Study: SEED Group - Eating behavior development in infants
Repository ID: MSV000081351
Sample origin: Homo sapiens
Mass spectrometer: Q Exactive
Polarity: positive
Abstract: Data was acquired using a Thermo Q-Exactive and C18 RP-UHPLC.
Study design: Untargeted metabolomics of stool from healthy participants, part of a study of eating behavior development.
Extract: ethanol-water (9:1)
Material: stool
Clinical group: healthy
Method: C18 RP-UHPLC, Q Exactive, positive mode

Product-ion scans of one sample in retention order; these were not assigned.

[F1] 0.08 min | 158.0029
[55.9348 <5%>; 78.9972 <10%>; 84.9597 <2%>; 88.9685 <1%>; 97.0076 <41%>; 106.9919 <50%>; 107.9505 <1%>; 111.9682 <1%>; 112.1120 <1%>; 125.0025 <100%>; 125.9610 <1%>; 128.9507 <6%>; 135.9453 <3%>; 146.9613 <3%>; 153.9559 <2%>; 158.0028 <2%>]

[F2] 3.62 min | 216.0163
[165.0117 <10%>; 166.0196 <24%>; 167.0237 <1%>; 216.0165 <100%>]

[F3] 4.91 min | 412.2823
[55.0548 <9%>; 67.0546 <10%>; 69.0701 <7%>; 79.0544 <7%>; 81.0701 <19%>; 83.0857 <10%>; 84.0810 <11%>; 86.0965 <15%>; 93.0700 <13%>; 95.0856 <14%>; 105.0701 <8%>; 107.0854 <10%>; 109.1013 <11%>; 111.0807 <7%>; 118.0864 <9%>; 119.0856 <11%>; 121.1014 <8%>; 133.1011 <10%>; 135.1169 <10%>; 145.1011 <10%>; 147.1173 <7%>; 159.1169 <11%>; 161.0964 <7%>; 161.1325 <7%>; 171.1168 <8%>; 341.2115 <7%>; 359.1845 <7%>; 412.2808 <100%>]

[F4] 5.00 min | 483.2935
[67.0546 <38%>; 69.0703 <33%>; 79.0545 <31%>; 81.0701 <87%>; 83.0857 <39%>; 86.0965 <45%>; 93.0700 <64%>; 95.0856 <78%>; 101.0598 <49%>; 104.1072 <41%>; 105.0700 <37%>; 107.0855 <59%>; 109.1012 <37%>; 119.0856 <55%>; 121.1011 <48%>; 131.0854 <39%>; 133.1013 <43%>; 135.1170 <48%>; 145.1013 <49%>; 147.1170 <46%>; 157.1011 <35%>; 159.1170 <46%>; 161.0963 <37%>; 161.1325 <40%>; 171.1173 <33%>; 411.2939 <34%>; 413.3061 <80%>; 483.2903 <100%>]

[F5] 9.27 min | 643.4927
[59.0496 <15%>; 91.9254 <7%>; 109.1016 <9%>; 257.1299 <7%>; 300.7119 <8%>; 365.2652 <15%>; 643.4910 <100%>]
